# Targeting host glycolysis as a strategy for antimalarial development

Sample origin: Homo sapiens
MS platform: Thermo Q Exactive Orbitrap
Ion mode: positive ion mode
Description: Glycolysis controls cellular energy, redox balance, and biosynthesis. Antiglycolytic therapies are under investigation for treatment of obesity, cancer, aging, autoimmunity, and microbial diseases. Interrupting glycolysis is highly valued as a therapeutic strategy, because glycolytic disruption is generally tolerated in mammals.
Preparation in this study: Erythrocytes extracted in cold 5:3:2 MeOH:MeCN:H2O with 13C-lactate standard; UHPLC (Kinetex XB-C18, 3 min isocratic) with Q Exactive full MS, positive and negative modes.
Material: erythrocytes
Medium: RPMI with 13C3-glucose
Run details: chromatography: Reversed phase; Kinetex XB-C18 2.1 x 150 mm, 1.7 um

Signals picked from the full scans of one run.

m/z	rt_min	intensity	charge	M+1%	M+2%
156.077	0.08	5.1e4	-	-	-
186.076	0.08	4.4e4	-	-	-
140.045	0.11	5.2e4	-	-	-
79.031	0.12	5.7e4	-	-	-
201.073	0.12	4.1e4	-	-	-
178.058	0.13	5.7e4	-	-	-
155.118	0.13	4.8e4	-	-	-
182.093	0.13	4.7e4	-	-	-
91.058	0.13	4.4e4	-	-	-
175.075	0.13	4.4e4	-	-	-
236.957	0.15	5.0e4	-	-	-
182.081	0.15	4.2e4	-	-	-
153.938	0.18	5.0e4	-	-	-
194.081	0.18	4.0e4	-	-	-
211.206	0.20	5.8e4	-	-	-
103.076	0.20	4.8e4	-	-	-
189.066	0.20	4.5e4	-	-	-
293.855	0.20	4.4e4	-	-	-
223.169	0.21	5.6e4	-	-	-
120.024	0.21	4.6e4	-	-	-
197.190	0.21	4.3e4	-	-	-
155.933	0.22	6.1e4	-	-	-
257.247	0.22	6.0e4	-	-	-
229.216	0.22	5.9e4	-	-	-
97.077	0.22	5.2e4	-	-	-
186.906	0.22	5.1e4	-	-	-
430.888	0.22	5.0e4	-	-	-
74.063	0.23	8.0e4	-	-	-
102.064	0.23	5.1e4	-	-	-
71.086	0.24	4.8e4	-	-	-
110.105	0.27	5.2e4	-	-	-
220.118	0.28	2.3e5	-	-	-
77.071	0.31	7.2e4	-	-	-
120.048	0.31	5.2e4	-	-	-
171.959	0.31	4.6e4	-	-	-
217.954	0.31	4.5e4	-	-	-
129.054	0.32	7.4e4	-	-	-
126.066	0.32	5.4e4	-	-	-
182.081	0.32	4.6e4	-	-	-
100.080	0.33	7.0e4	-	-	-
131.123	0.33	6.0e4	-	-	-
131.107	0.33	5.6e4	-	-	-
209.922	0.33	5.3e4	-	-	-
85.041	0.33	4.8e4	-	-	-
186.076	0.33	4.5e4	-	-	-
284.961	0.37	5.5e4	-	-	-
183.113	0.37	5.5e4	-	-	-
126.092	0.39	4.8e4	-	-	-
69.034	0.39	4.6e4	-	-	-
182.093	0.39	4.5e4	-	-	-
171.102	0.40	7.2e4	-	-	-
79.030	0.40	6.2e4	-	-	-
150.055	0.40	4.9e4	-	-	-
170.081	0.41	6.1e4	-	-	-
131.123	0.43	6.6e4	-	-	-
168.066	0.43	6.2e4	-	-	-
120.048	0.43	5.8e4	-	-	-
95.061	0.43	5.7e4	-	-	-
131.071	0.44	6.1e4	-	-	-
153.938	0.47	6.5e4	-	-	-
327.008	0.48	5.6e4	-	-	-
100.013	0.49	8.6e4	-	-	-
239.106	0.53	6.9e4	-	-	-
308.091	0.54	6.4e4	-	-	-
148.097	0.54	6.3e4	-	-	-
273.167	0.54	5.8e4	-	-	-
158.118	0.54	5.0e4	-	-	-
153.938	0.57	6.6e4	-	-	-
100.113	0.57	6.1e4	-	-	-
131.123	0.60	6.1e4	-	-	-
129.055	0.61	8.7e4	-	-	-
126.925	0.61	7.8e4	-	-	-
152.128	0.61	7.1e4	-	-	-
129.954	0.61	6.9e4	-	-	-
135.928	0.61	6.6e4	-	-	-
150.014	0.61	5.8e4	-	-	-
111.522	0.63	7.1e4	-	-	-
91.505	0.63	6.0e4	-	-	-
419.316	0.65	6.3e4	-	-	-
162.949	0.65	5.7e4	-	-	-
203.931	0.65	5.4e4	-	-	-
100.014	0.66	9.5e4	-	-	-
178.058	0.66	6.3e4	-	-	-
167.056	0.68	6.6e4	-	-	-
157.086	0.68	5.8e4	-	-	-
168.066	0.68	5.6e4	-	-	-
175.112	0.68	5.3e4	-	-	-
116.090	0.70	5.5e4	-	-	-
131.071	0.71	5.0e4	-	-	-
126.956	0.73	1.9e5	-	-	-
109.020	0.73	1.6e5	-	-	-
99.092	0.73	6.1e4	-	-	-
153.956	0.75	3.0e5	-	-	-
144.982	0.75	1.0e5	-	-	-
293.855	0.75	1.0e5	-	-	-
158.003	0.75	7.1e4	-	-	-
308.091	0.75	6.8e4	-	-	-
121.967	0.75	6.4e4	-	-	-
185.989	0.75	6.2e4	-	-	-
195.949	0.76	3.1e5	-	-	-
